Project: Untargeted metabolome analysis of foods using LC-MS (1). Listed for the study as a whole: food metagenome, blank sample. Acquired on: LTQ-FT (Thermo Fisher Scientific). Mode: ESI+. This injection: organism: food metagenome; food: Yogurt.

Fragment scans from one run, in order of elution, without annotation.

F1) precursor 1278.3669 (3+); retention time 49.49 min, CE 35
mz = 1939.8163, intensity = 94 | mz = 1936.6071, intensity = 43 | mz = 1860.0554, intensity = 100 | mz = 1858.9553, intensity = 116 | mz = 1795.6500, intensity = 572 | mz = 1786.7426, intensity = 96 | mz = 1731.7600, intensity = 115 | mz = 1675.1804, intensity = 36 | mz = 1523.9396, intensity = 34 | mz = 1504.9076, intensity = 312 | mz = 1504.2531, intensity = 999 | mz = 1495.3885, intensity = 132 | mz = 1455.3497, intensity = 83 | mz = 1454.6208, intensity = 144 | mz = 1405.1791, intensity = 43 | mz = 1307.2678, intensity = 33 | mz = 989.1643, intensity = 58 | mz = 988.3696, intensity = 294 | mz = 979.3099, intensity = 36 | mz = 926.4811, intensity = 46 | mz = 828.5775, intensity = 112 | mz = 827.4373, intensity = 294

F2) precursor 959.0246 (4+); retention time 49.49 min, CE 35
mz = 1995.5089, intensity = 102 | mz = 1986.1749, intensity = 99 | mz = 1983.1715, intensity = 270 | mz = 1505.0458, intensity = 251 | mz = 1504.2147, intensity = 999 | mz = 1495.1532, intensity = 135 | mz = 1455.2252, intensity = 83 | mz = 1454.5321, intensity = 131 | mz = 1307.0059, intensity = 331 | mz = 1197.8549, intensity = 226 | mz = 1197.2196, intensity = 334 | mz = 1191.4436, intensity = 290 | mz = 1154.7015, intensity = 191 | mz = 1003.2305, intensity = 749 | mz = 988.7492, intensity = 300 | mz = 988.0750, intensity = 329 | mz = 970.2229, intensity = 120 | mz = 871.8105, intensity = 255 | mz = 828.6087, intensity = 121 | mz = 827.5066, intensity = 358 | mz = 762.1742, intensity = 79 | mz = 583.3980, intensity = 232

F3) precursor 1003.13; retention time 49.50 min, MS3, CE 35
mz = 988.1050, intensity = 797 | mz = 979.2283, intensity = 999 | mz = 970.2822, intensity = 866 | mz = 963.8264, intensity = 567 | mz = 959.0841, intensity = 603 | mz = 947.0414, intensity = 547 | mz = 936.6381, intensity = 720 | mz = 926.4534, intensity = 870 | mz = 925.2980, intensity = 177 | mz = 897.5741, intensity = 548 | mz = 892.9653, intensity = 169 | mz = 870.2654, intensity = 381 | mz = 838.6704, intensity = 723 | mz = 834.6024, intensity = 219 | mz = 809.5146, intensity = 717 | mz = 772.1135, intensity = 558 | mz = 760.3279, intensity = 180 | mz = 757.3513, intensity = 385 | mz = 712.6475, intensity = 324 | mz = 517.3749, intensity = 186 | mz = 408.0309, intensity = 393 | mz = 399.6219, intensity = 221

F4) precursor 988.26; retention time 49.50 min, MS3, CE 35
mz = 974.0034, intensity = 208 | mz = 971.3551, intensity = 292 | mz = 970.5171, intensity = 999 | mz = 940.2531, intensity = 214 | mz = 938.4821, intensity = 374 | mz = 922.6736, intensity = 137 | mz = 906.4846, intensity = 280 | mz = 897.2461, intensity = 123 | mz = 888.0828, intensity = 113 | mz = 883.6292, intensity = 128 | mz = 866.3536, intensity = 304 | mz = 865.0895, intensity = 241 | mz = 861.5214, intensity = 186 | mz = 860.4696, intensity = 216 | mz = 857.8088, intensity = 124 | mz = 791.9994, intensity = 110 | mz = 783.0045, intensity = 251 | mz = 771.4584, intensity = 150 | mz = 769.4580, intensity = 126 | mz = 766.8343, intensity = 116 | mz = 757.5146, intensity = 128 | mz = 575.6669, intensity = 145

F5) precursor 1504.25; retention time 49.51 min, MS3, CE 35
mz = 1490.0634, intensity = 176 | mz = 1486.4392, intensity = 999 | mz = 1477.4977, intensity = 917 | mz = 1447.3491, intensity = 387 | mz = 1440.3607, intensity = 317 | mz = 1415.5601, intensity = 264 | mz = 1391.3883, intensity = 397 | mz = 1390.3523, intensity = 487 | mz = 1350.3806, intensity = 859 | mz = 1328.7659, intensity = 236 | mz = 1269.0569, intensity = 953 | mz = 1214.9403, intensity = 423 | mz = 1101.5583, intensity = 420 | mz = 1032.6460, intensity = 364 | mz = 1023.8228, intensity = 186 | mz = 934.4149, intensity = 462 | mz = 905.3605, intensity = 202 | mz = 795.5060, intensity = 557 | mz = 777.3492, intensity = 322 | mz = 746.6874, intensity = 244 | mz = 657.2026, intensity = 379 | mz = 606.3580, intensity = 340

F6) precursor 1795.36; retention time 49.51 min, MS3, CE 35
mz = 1771.6027, intensity = 167 | mz = 1770.0167, intensity = 136 | mz = 1761.6791, intensity = 638 | mz = 1758.3983, intensity = 183 | mz = 1753.4060, intensity = 231 | mz = 1695.5443, intensity = 214 | mz = 1693.9552, intensity = 342 | mz = 1690.8461, intensity = 155 | mz = 1688.5782, intensity = 263 | mz = 1687.6207, intensity = 999 | mz = 1667.6691, intensity = 607 | mz = 1644.7832, intensity = 167 | mz = 1610.1936, intensity = 310 | mz = 1582.8822, intensity = 283 | mz = 1577.9586, intensity = 150 | mz = 863.4870, intensity = 206 | mz = 585.2411, intensity = 326

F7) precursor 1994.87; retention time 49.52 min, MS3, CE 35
mz = 1990.6736, intensity = 414 | mz = 1986.9446, intensity = 470 | mz = 1985.9895, intensity = 221 | mz = 1983.2783, intensity = 460 | mz = 1982.5073, intensity = 79 | mz = 1977.7449, intensity = 735 | mz = 1972.2976, intensity = 114 | mz = 1971.4885, intensity = 999 | mz = 1970.7346, intensity = 92 | mz = 1964.4302, intensity = 105 | mz = 1963.7512, intensity = 96 | mz = 1955.0737, intensity = 965 | mz = 1953.8569, intensity = 101 | mz = 1947.9680, intensity = 270 | mz = 1936.0935, intensity = 90 | mz = 1933.0178, intensity = 83 | mz = 1929.2019, intensity = 198 | mz = 1928.5142, intensity = 107 | mz = 1922.8977, intensity = 184 | mz = 1916.4307, intensity = 108 | mz = 1886.9004, intensity = 145 | mz = 1796.5022, intensity = 173

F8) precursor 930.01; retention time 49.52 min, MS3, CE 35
mz = 856.6044, intensity = 999 | mz = 671.9036, intensity = 296 | mz = 644.1169, intensity = 698

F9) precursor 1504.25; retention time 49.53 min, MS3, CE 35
mz = 1490.4261, intensity = 602 | mz = 1486.3566, intensity = 999 | mz = 1485.0472, intensity = 331 | mz = 1482.4933, intensity = 366 | mz = 1476.7269, intensity = 273 | mz = 1440.6129, intensity = 238 | mz = 1404.0732, intensity = 451 | mz = 1398.3416, intensity = 255 | mz = 1386.7938, intensity = 594 | mz = 1385.2767, intensity = 431 | mz = 1372.1460, intensity = 276 | mz = 1331.1313, intensity = 206 | mz = 1239.4598, intensity = 649 | mz = 1223.3910, intensity = 465 | mz = 1205.7876, intensity = 129 | mz = 1163.1304, intensity = 618 | mz = 1033.3582, intensity = 145 | mz = 1032.7338, intensity = 278 | mz = 1029.7025, intensity = 205 | mz = 979.8242, intensity = 151 | mz = 620.4989, intensity = 271 | mz = 537.3022, intensity = 160

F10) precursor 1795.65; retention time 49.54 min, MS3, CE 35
mz = 1789.9049, intensity = 999 | mz = 1783.8201, intensity = 142 | mz = 1774.1942, intensity = 504 | mz = 1748.0885, intensity = 603 | mz = 1703.7855, intensity = 453 | mz = 1691.6721, intensity = 252 | mz = 1690.9419, intensity = 300 | mz = 1603.0106, intensity = 230 | mz = 1563.3987, intensity = 748 | mz = 1554.0833, intensity = 827 | mz = 1530.7208, intensity = 184 | mz = 1520.4524, intensity = 449 | mz = 1436.4326, intensity = 318 | mz = 1302.8794, intensity = 370 | mz = 1060.4666, intensity = 475

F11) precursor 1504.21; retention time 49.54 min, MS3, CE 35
mz = 1487.0653, intensity = 178 | mz = 1486.3853, intensity = 999 | mz = 1481.7268, intensity = 459 | mz = 1480.9600, intensity = 147 | mz = 1479.9872, intensity = 289 | mz = 1477.5686, intensity = 512 | mz = 1454.4083, intensity = 302 | mz = 1408.0277, intensity = 535 | mz = 1381.5187, intensity = 345 | mz = 1338.5532, intensity = 149 | mz = 1300.9536, intensity = 279 | mz = 1268.9541, intensity = 488 | mz = 1251.8745, intensity = 314 | mz = 1211.9680, intensity = 338 | mz = 1185.3191, intensity = 261 | mz = 1177.8701, intensity = 314 | mz = 1124.1602, intensity = 231 | mz = 1116.0542, intensity = 166 | mz = 1014.6893, intensity = 242 | mz = 923.7117, intensity = 189 | mz = 838.2008, intensity = 183 | mz = 723.6915, intensity = 185

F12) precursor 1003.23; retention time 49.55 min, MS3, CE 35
mz = 991.8187, intensity = 124 | mz = 988.1511, intensity = 999 | mz = 970.2725, intensity = 491 | mz = 964.3733, intensity = 168 | mz = 942.7014, intensity = 182 | mz = 933.4348, intensity = 170 | mz = 916.7479, intensity = 88 | mz = 904.4119, intensity = 66 | mz = 903.2852, intensity = 95 | mz = 889.7899, intensity = 135 | mz = 879.7848, intensity = 46 | mz = 860.5599, intensity = 40 | mz = 847.9984, intensity = 98 | mz = 838.6051, intensity = 143 | mz = 743.3500, intensity = 93 | mz = 725.2510, intensity = 40 | mz = 653.4033, intensity = 84 | mz = 638.3460, intensity = 122 | mz = 557.8776, intensity = 79 | mz = 524.3984, intensity = 114 | mz = 371.3739, intensity = 48 | mz = 296.1978, intensity = 54
